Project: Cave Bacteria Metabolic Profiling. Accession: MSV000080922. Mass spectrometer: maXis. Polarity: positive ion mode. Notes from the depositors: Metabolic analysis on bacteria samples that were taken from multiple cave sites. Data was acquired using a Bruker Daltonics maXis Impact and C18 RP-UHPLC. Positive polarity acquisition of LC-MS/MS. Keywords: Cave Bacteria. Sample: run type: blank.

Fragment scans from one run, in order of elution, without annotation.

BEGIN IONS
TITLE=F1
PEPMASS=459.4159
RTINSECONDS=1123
60.8962 12
116.0675 13
123.1152 17
172.1005 11
200.0615 12
272.2969 14
321.2460 13
341.2849 14
343.2173 13
413.2437 12
415.2220 11
457.3148 14
457.3904 12
459.4174 100
END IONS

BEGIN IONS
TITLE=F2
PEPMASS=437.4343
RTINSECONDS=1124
124.1186 60
151.1483 53
171.1162 51
180.9874 58
184.8891 74
185.8871 61
187.0229 100
189.0087 58
209.1884 51
305.2484 57
307.3183 54
341.1747 53
363.0864 52
435.2224 66
END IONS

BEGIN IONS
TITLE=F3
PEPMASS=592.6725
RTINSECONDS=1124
155.1415 8
193.1992 9
309.3241 15
310.3051 9
333.2357 8
337.1004 9
338.3353 12
436.5350 8
469.4229 8
525.2847 9
526.6010 8
553.5959 8
589.4702 15
592.6746 100
END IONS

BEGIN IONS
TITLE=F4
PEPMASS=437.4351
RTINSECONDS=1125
95.0875 68
163.1494 54
177.1633 51
182.8804 55
184.8852 61
185.8872 58
216.1308 52
247.2443 52
251.2455 50
255.1772 49
285.1995 49
354.2213 52
399.3967 52
437.4338 100
END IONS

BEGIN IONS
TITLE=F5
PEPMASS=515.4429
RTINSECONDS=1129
116.8904 13
151.1470 12
177.0833 11
204.9270 11
280.9759 14
282.2368 13
313.1799 12
330.1591 14
469.3247 12
471.3978 11
472.4062 16
482.4504 13
513.4235 30
515.4446 100
END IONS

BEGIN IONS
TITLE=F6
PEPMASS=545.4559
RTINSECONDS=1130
101.0608 19
123.1200 18
160.1308 12
172.0984 15
193.0147 11
283.2398 11
321.2450 11
328.2768 12
343.2336 13
344.2927 12
499.4507 14
543.4391 24
543.4791 37
545.4569 100
END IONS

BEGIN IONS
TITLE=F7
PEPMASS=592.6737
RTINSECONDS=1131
101.0617 8
113.1362 8
123.1200 7
133.0666 9
140.1135 9
184.8944 8
249.1364 7
284.2678 7
309.3297 9
310.3147 16
328.3416 8
525.2876 15
545.4598 8
592.6771 100
END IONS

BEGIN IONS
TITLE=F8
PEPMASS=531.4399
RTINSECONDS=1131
133.1033 11
229.0014 12
304.2328 11
305.1661 17
459.4196 11
485.4310 30
487.3693 14
525.4494 11
528.3011 12
528.4465 17
529.3682 15
529.4154 25
529.4570 71
531.4424 100
END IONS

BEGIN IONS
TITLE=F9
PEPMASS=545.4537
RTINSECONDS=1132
105.0684 13
140.0652 12
147.1153 11
183.1149 11
184.8891 13
247.2451 11
305.1659 11
497.4236 18
499.4500 24
500.4524 26
501.4247 29
543.4593 36
543.4741 35
545.4548 100
END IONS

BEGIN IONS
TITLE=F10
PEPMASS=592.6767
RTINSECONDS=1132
113.1318 7
165.1629 6
170.9634 6
183.0853 7
213.1842 6
310.3094 7
525.2999 7
543.4415 8
544.4884 7
545.4556 6
589.3919 15
589.4752 7
590.3922 5
592.6757 100
END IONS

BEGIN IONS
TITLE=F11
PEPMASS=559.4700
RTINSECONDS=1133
107.9682 10
114.0924 15
137.1391 13
172.0959 11
287.9597 10
512.3153 11
512.4558 14
513.4642 36
514.4677 23
515.4402 24
516.4346 14
517.4404 12
557.4863 65
559.4690 100
END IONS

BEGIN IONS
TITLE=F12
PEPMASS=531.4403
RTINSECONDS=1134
96.0945 15
173.0438 14
181.1565 14
257.1566 14
275.2316 14
307.2357 14
329.1852 15
397.3229 14
483.3786 19
485.4352 31
486.4413 14
529.3754 19
529.4567 91
531.4380 100
END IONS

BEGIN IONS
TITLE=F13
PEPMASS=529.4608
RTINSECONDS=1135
123.1179 10
165.0995 9
172.0947 9
186.1101 9
207.1815 9
227.0225 12
244.2164 10
255.1018 10
255.1494 10
343.9832 10
527.2944 10
527.3954 10
527.4485 29
529.4591 100
END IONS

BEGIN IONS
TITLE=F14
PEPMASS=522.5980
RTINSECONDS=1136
109.1010 14
110.1228 8
125.1310 9
150.1348 11
158.0799 9
162.9073 12
172.0907 8
194.0851 9
203.1783 8
298.3441 12
483.3958 18
484.3987 14
520.3586 9
522.5978 100
END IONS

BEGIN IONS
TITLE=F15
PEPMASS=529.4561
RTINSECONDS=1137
165.1600 12
169.1615 11
199.9999 11
296.1321 19
305.1656 24
330.8091 10
343.1865 11
360.1838 11
485.4330 25
487.3691 20
526.2955 12
526.4302 11
527.4380 47
529.4585 100
END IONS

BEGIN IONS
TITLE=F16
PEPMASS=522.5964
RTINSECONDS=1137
112.9989 8
135.1148 8
149.1351 6
184.8902 9
205.1986 8
225.0509 7
281.2643 6
301.1874 6
459.4497 7
477.4604 7
483.3949 24
485.3787 10
487.4543 6
522.5978 100
END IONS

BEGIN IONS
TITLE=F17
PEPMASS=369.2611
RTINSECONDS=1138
87.9630 9
113.1002 10
123.1128 8
134.0793 8
172.0041 9
173.1138 10
184.8614 9
185.0479 10
186.8913 10
233.0755 11
291.0093 9
294.0828 8
322.1853 8
369.2610 100
END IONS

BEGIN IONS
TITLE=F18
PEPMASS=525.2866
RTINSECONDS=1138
123.1152 10
197.1900 9
270.3170 12
298.3489 8
330.0934 8
428.2929 8
477.4629 10
484.3954 11
485.3851 9
520.4791 10
522.5939 79
523.4286 23
523.6025 73
525.2877 100
END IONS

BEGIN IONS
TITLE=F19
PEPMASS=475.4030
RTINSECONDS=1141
104.9806 21
121.0126 92
121.0990 22
123.0095 19
137.0089 75
153.0021 46
155.0188 33
171.0139 43
205.1035 19
221.1049 20
223.1177 31
239.1104 15
473.3819 32
473.4304 100
END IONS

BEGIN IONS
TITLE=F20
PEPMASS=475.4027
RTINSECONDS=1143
118.9995 16
121.0135 50
137.0070 100
153.0033 48
155.0155 17
171.0172 30
173.0122 15
223.1180 24
239.1147 19
239.1402 14
391.3062 21
473.3894 18
473.4310 66
475.3969 16
END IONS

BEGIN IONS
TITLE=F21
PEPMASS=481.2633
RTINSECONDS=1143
104.9755 6
111.1262 6
127.1311 7
132.0869 6
139.1103 6
158.0797 6
165.1304 7
227.1719 6
287.1715 11
301.1914 11
416.4268 6
461.4324 21
479.2501 6
481.2621 100
END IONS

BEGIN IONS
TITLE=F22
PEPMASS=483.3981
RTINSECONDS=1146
137.1376 8
148.9922 8
201.0362 8
229.0426 8
254.2041 8
287.1753 18
302.1871 11
305.1592 9
342.9295 7
365.2802 9
393.1223 8
438.4699 9
481.2635 100
483.3943 34
END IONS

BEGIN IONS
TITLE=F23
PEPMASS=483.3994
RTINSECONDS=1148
109.1005 8
184.1762 9
213.1194 10
226.1427 8
301.1444 8
302.2078 9
302.9892 8
359.2306 8
467.4282 14
480.5406 8
481.2625 100
481.4199 10
481.5564 10
483.4037 36
END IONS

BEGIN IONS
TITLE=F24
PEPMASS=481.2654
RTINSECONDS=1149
132.0826 9
153.1260 10
158.0851 10
162.1017 10
204.1799 9
283.2437 9
301.1898 14
311.1135 10
410.3292 9
441.3723 10
461.4352 23
473.3179 9
479.2480 15
481.2636 100
END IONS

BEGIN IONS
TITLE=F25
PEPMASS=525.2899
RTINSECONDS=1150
107.0840 9
109.0983 8
143.1095 7
184.8877 9
270.3183 8
460.4202 11
463.4492 9
483.3986 8
487.3824 13
522.5970 50
522.6625 8
523.4208 17
523.5990 43
525.2897 100
END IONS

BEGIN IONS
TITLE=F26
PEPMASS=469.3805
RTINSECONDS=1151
99.0615 3
104.9745 5
121.1060 3
123.1192 3
172.0935 4
184.8867 4
240.0842 3
251.2750 3
287.0367 3
287.1752 50
288.1780 11
431.1218 3
467.5361 6
469.3817 100
END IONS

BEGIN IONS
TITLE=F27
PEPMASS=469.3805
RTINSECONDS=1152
95.0917 4
104.9692 9
164.1504 4
184.8886 4
241.0613 5
280.8199 4
287.1747 46
288.1812 9
289.1880 6
391.4138 5
415.0252 4
466.5373 8
467.5345 5
469.3793 100
END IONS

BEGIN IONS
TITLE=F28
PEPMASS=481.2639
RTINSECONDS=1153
95.0820 13
104.9737 10
114.0158 9
201.0295 9
204.1031 9
207.1501 10
254.0945 11
287.1747 9
307.8495 9
337.1711 9
343.2316 14
423.2946 9
479.2863 10
481.2636 100
END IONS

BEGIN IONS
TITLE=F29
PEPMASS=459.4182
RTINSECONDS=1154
121.0126 11
135.1176 8
137.0114 10
151.1155 10
185.8987 8
252.8811 9
256.1156 11
280.9031 8
301.1480 8
363.0423 9
398.3737 8
415.3896 14
457.4213 14
459.4190 100
END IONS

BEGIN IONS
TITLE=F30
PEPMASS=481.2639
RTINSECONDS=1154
117.0690 7
123.0070 11
125.1310 8
128.9758 7
172.0959 6
172.1104 14
177.1603 7
184.8891 6
193.1585 7
228.9494 7
319.3420 7
371.0687 8
436.2128 6
481.2633 100
END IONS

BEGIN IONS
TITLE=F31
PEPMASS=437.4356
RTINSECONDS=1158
97.0987 61
109.0990 100
173.0110 63
191.1609 63
195.0683 86
199.0072 61
209.0773 73
240.8145 62
321.3167 61
338.2306 62
341.2496 62
355.1249 65
361.3855 63
435.2250 88
END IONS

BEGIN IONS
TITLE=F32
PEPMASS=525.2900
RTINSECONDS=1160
104.9777 8
118.9758 9
119.0842 8
163.0089 9
202.9855 9
268.0927 10
313.1748 8
327.2368 8
330.3510 8
459.2601 9
522.5939 57
523.2683 11
523.6009 19
525.2896 100
END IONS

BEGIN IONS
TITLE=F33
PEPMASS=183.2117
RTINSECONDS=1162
91.0553 12
98.8600 10
98.8936 9
98.9618 36
99.9672 21
106.0643 12
114.9540 9
116.9723 100
118.9632 10
126.9672 18
127.9449 11
127.9726 13
137.9647 9
152.0582 10
END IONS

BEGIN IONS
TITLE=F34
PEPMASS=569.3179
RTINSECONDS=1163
140.0680 13
200.0066 11
205.1614 13
206.0735 12
215.0522 12
220.7830 12
314.0544 11
324.9120 14
430.7222 14
446.6591 14
464.8890 11
499.6842 11
551.4128 11
569.3162 100
END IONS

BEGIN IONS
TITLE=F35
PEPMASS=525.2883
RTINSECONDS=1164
158.0151 8
158.9610 8
171.0026 8
186.1130 8
191.1471 8
252.9792 8
298.3125 8
305.1695 14
483.3902 11
484.4052 8
488.8867 8
522.6019 21
523.5973 10
525.2926 100
END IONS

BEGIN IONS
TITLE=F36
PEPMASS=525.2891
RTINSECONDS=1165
97.9606 8
109.1240 7
112.9972 8
141.1355 8
172.0923 7
173.1304 8
189.0042 8
316.9952 8
370.3167 8
396.0923 8
483.4017 9
522.6000 25
523.5988 20
525.2905 100
END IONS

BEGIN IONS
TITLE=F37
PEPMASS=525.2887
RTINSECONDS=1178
159.9703 8
172.0989 25
220.0243 11
249.1088 11
251.1019 8
322.9082 10
340.3070 9
351.0689 8
369.9000 9
386.1819 9
388.3921 8
390.9348 9
436.9238 8
525.2891 100
END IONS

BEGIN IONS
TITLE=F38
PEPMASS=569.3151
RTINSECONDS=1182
232.9311 12
298.3196 13
339.1601 15
348.9342 12
361.3254 11
379.0354 12
384.9424 13
435.2384 14
460.5143 11
483.4262 12
486.6658 13
497.0166 16
536.4752 12
569.3155 100
END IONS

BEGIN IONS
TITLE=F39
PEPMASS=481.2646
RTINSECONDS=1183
98.9863 10
155.9776 11
162.9243 11
172.0984 15
190.9355 10
198.0878 11
230.8392 10
296.2047 16
329.9828 11
352.7352 10
370.7486 10
382.8681 13
437.0976 10
481.2642 100
END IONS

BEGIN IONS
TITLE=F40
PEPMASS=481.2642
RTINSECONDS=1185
186.1185 10
204.9760 10
239.9332 11
272.3179 11
286.0338 12
333.9597 11
336.3980 11
347.3095 10
380.1273 11
391.9019 10
416.7808 10
424.8463 11
456.3006 11
481.2647 100
END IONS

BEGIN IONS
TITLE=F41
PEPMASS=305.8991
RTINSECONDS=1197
129.8783 68
145.8701 28
172.8634 32
173.8707 62
179.8834 32
180.8859 73
187.8603 38
190.8729 70
198.8968 30
208.8805 63
217.8602 31
218.8675 42
226.8941 39
253.8810 100
END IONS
